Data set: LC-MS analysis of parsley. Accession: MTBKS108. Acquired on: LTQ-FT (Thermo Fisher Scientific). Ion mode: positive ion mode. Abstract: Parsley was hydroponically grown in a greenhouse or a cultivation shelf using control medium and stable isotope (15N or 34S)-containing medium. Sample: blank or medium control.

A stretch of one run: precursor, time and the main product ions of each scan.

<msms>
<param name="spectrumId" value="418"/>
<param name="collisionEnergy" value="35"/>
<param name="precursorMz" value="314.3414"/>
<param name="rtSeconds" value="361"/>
<moz>272.861 286.340 296.323</moz>
<intensity>5 53 100</intensity>
</msms>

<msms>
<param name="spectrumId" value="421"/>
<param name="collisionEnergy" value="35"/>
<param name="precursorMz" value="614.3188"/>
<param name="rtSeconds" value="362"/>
<moz>255.035 286.174 405.215 427.426 464.310 539.134 550.305 555.402 569.309 571.233 572.856 577.862 579.228 586.338 595.817 596.863 601.204 605.280</moz>
<intensity>14 17 17 15 42 22 22 25 19 17 65 19 30 30 100 79 37 82</intensity>
</msms>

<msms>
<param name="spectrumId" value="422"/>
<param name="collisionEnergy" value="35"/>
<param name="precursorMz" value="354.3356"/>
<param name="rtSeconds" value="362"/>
<moz>313.082 326.395 336.152</moz>
<intensity>3 100 5</intensity>
</msms>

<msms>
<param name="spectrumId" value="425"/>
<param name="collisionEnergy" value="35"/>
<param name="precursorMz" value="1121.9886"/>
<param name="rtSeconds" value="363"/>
<moz>554.954 565.997 627.276 666.090 766.341 767.154 778.206 789.978 857.860 878.086 879.125 890.167 970.234 990.206 991.405</moz>
<intensity>4 5 3 8 7 4 11 6 4 21 8 27 6 100 11</intensity>
</msms>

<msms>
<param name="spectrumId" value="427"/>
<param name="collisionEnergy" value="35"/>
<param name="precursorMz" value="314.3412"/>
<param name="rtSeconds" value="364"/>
<moz>268.286 272.919 296.350</moz>
<intensity>6 5 100</intensity>
</msms>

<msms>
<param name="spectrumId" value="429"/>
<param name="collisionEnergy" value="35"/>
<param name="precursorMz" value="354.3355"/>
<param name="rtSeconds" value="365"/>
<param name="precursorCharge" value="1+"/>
<moz>164.936 235.877 255.924 267.055 299.373 308.249 309.206 313.197 317.022 319.102 321.948 325.116 327.257 329.123 330.851 336.235 339.092 342.934</moz>
<intensity>8 8 8 37 8 52 10 12 10 23 7 8 14 8 13 100 53 10</intensity>
</msms>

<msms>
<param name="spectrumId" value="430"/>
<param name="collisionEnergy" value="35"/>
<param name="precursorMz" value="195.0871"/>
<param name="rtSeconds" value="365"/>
<moz>89.012 110.098 124.053 133.076 137.980 149.121 151.070 152.097 153.942 163.030 164.999 167.077 176.938 178.937 180.091</moz>
<intensity>7 4 8 9 100 6 8 4 5 5 3 4 85 4 3</intensity>
</msms>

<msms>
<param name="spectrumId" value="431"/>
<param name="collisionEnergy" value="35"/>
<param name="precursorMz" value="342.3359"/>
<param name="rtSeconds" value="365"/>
<moz>296.294 300.893 313.857 324.372 327.297</moz>
<intensity>15 5 19 100 4</intensity>
</msms>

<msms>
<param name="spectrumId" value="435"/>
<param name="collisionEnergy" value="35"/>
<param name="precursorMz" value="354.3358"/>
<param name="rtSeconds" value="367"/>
<moz>115.949 262.083 267.027 282.976 308.253 309.112 310.254 311.376 312.331 313.180 318.291 318.956 330.792 335.331 336.152 337.292 339.056 340.039</moz>
<intensity>17 13 39 13 66 15 31 30 47 53 40 17 21 24 100 22 58 12</intensity>
</msms>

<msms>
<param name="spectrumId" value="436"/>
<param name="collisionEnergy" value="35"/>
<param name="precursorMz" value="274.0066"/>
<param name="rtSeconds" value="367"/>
<moz>149.157 172.197 175.118 185.034 203.134 218.080 227.187 228.033 230.123 230.975 232.251 233.029 242.203 245.130 251.031 255.320 256.228 258.097</moz>
<intensity>10 17 11 10 8 9 12 9 7 16 22 51 7 9 13 100 59 11</intensity>
</msms>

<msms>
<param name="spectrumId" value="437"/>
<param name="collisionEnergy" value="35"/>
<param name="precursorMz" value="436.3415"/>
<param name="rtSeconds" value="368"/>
<moz>227.192 253.090 279.098 378.944 391.169 394.838 417.874</moz>
<intensity>3 3 5 4 100 9 19</intensity>
</msms>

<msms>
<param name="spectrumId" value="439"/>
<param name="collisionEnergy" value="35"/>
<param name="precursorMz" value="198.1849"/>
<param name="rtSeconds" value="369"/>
<moz>69.044 81.047 83.036 93.022 95.087 96.954 99.981 104.950 105.949 106.960 111.057 114.035 119.006 120.108 121.094 128.167 156.993 180.074</moz>
<intensity>30 36 77 33 36 78 31 78 100 43 29 25 33 27 51 27 27 67</intensity>
</msms>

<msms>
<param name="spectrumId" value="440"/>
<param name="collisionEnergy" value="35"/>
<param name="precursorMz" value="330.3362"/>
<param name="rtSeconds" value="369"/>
<moz>101.984 106.031 289.055 312.351 313.246</moz>
<intensity>4 6 4 100 3</intensity>
</msms>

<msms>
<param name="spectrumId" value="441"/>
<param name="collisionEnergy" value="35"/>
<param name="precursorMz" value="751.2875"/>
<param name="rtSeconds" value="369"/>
<moz>468.160 623.106 623.747 641.871 663.813 668.859 692.699 703.977 709.666 714.767 717.440 746.572</moz>
<intensity>44 18 17 53 100 18 17 45 65 86 58 33</intensity>
</msms>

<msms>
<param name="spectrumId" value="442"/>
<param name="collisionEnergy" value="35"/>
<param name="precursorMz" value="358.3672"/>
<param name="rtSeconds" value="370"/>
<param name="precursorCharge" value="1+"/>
<moz>102.092 106.107 201.160 225.010 228.788 247.267 253.132 275.210 297.207 315.375 316.029 317.243 318.006 319.136 323.312 327.132 332.256 335.886</moz>
<intensity>48 100 7 8 7 8 8 10 40 52 8 7 42 11 8 10 14 7</intensity>
</msms>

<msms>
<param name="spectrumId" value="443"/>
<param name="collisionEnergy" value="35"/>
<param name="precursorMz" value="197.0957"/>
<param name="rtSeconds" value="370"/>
<moz>104.937 118.961 179.111</moz>
<intensity>100 35 5</intensity>
</msms>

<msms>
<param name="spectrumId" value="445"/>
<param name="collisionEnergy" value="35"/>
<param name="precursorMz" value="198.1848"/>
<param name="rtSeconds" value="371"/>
<moz>68.984 80.954 82.976 86.079 92.982 95.015 97.015 100.025 104.962 105.938 106.968 111.068 114.011 119.003 120.045 120.994 157.092 180.058</moz>
<intensity>48 40 74 21 23 39 58 22 100 82 51 31 23 26 34 55 28 65</intensity>
</msms>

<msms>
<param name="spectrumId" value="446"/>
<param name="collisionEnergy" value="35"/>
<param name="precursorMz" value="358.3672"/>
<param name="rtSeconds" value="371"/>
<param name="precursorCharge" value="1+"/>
<moz>102.035 106.031 286.249 312.675 317.841 341.392</moz>
<intensity>6 10 3 6 10 100</intensity>
</msms>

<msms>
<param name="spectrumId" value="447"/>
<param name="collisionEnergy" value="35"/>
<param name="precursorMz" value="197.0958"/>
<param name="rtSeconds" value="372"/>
<moz>104.918 118.922 178.964</moz>
<intensity>100 35 6</intensity>
</msms>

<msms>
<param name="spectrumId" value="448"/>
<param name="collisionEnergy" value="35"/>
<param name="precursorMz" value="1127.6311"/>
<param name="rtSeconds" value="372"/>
<moz>993.812 1002.508 1110.283 1112.476</moz>
<intensity>48 37 100 72</intensity>
</msms>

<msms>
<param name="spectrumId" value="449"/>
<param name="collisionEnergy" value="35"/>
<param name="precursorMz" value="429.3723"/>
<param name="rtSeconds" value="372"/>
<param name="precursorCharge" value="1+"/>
<moz>149.044 162.891 203.101 215.205 221.023 235.203 245.083 257.198 261.005 275.202 297.135 299.337 313.257 315.359 337.291 341.128 383.070 411.425</moz>
<intensity>5 8 5 5 8 8 4 4 5 4 4 5 5 8 5 27 5 100</intensity>
</msms>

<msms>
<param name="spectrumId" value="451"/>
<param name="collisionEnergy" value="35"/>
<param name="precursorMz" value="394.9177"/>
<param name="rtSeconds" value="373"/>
<moz>159.093 199.105 213.218 255.160 267.083 269.246 277.773 281.190 293.116 310.899 321.923 325.389 339.225 349.180 351.161 353.867 376.245 377.341</moz>
<intensity>16 20 14 25 13 18 12 11 21 15 16 23 19 22 13 100 49 69</intensity>
</msms>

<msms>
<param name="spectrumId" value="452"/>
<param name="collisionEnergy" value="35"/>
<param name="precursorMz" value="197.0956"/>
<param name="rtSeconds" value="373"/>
<moz>104.965 118.972 179.028</moz>
<intensity>100 34 7</intensity>
</msms>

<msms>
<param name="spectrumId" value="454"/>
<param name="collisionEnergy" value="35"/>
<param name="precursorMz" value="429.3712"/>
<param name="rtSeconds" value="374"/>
<moz>175.179 207.192 235.220 239.157 257.245 289.239 295.246 301.128 313.345 341.150 355.416 358.750 383.239 387.998 392.849 393.478 410.721 411.433</moz>
<intensity>13 6 9 9 6 15 6 7 6 19 7 9 6 14 7 18 30 100</intensity>
</msms>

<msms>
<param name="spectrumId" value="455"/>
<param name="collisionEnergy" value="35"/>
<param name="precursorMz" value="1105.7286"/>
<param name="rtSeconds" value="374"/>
<moz>1000.606 1069.270 1078.009 1085.030 1087.973</moz>
<intensity>92 100 52 40 42</intensity>
</msms>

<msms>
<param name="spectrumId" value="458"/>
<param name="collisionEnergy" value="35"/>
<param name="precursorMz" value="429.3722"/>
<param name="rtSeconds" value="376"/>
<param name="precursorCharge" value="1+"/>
<moz>161.042 201.132 215.237 221.128 235.163 243.248 247.199 261.279 275.131 289.327 341.176 383.120 387.817 388.991 393.407 399.777 410.815 411.447</moz>
<intensity>13 10 8 10 24 7 15 7 7 8 24 13 15 9 47 9 24 100</intensity>
</msms>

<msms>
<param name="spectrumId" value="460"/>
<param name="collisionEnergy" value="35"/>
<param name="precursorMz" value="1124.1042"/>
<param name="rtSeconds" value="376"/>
<moz>655.112 858.593 892.243 972.289 991.778 992.438 1059.365 1061.578 1088.199</moz>
<intensity>33 19 45 13 100 21 23 16 34</intensity>
</msms>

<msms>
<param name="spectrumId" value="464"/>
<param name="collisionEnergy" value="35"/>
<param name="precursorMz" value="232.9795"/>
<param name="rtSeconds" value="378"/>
<moz>177.008 191.864 194.857 209.839 215.057 218.019</moz>
<intensity>4 100 4 20 5 14</intensity>
</msms>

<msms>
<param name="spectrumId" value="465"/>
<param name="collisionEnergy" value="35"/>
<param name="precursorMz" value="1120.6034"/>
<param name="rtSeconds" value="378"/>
<moz>554.882 876.094 1084.743</moz>
<intensity>62 58 100</intensity>
</msms>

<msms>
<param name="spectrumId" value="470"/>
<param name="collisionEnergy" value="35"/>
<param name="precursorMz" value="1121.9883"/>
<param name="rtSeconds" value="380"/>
<moz>765.980 778.133 790.148 858.177 878.178 879.297 890.179 990.285 991.263</moz>
<intensity>3 8 3 4 16 4 30 100 13</intensity>
</msms>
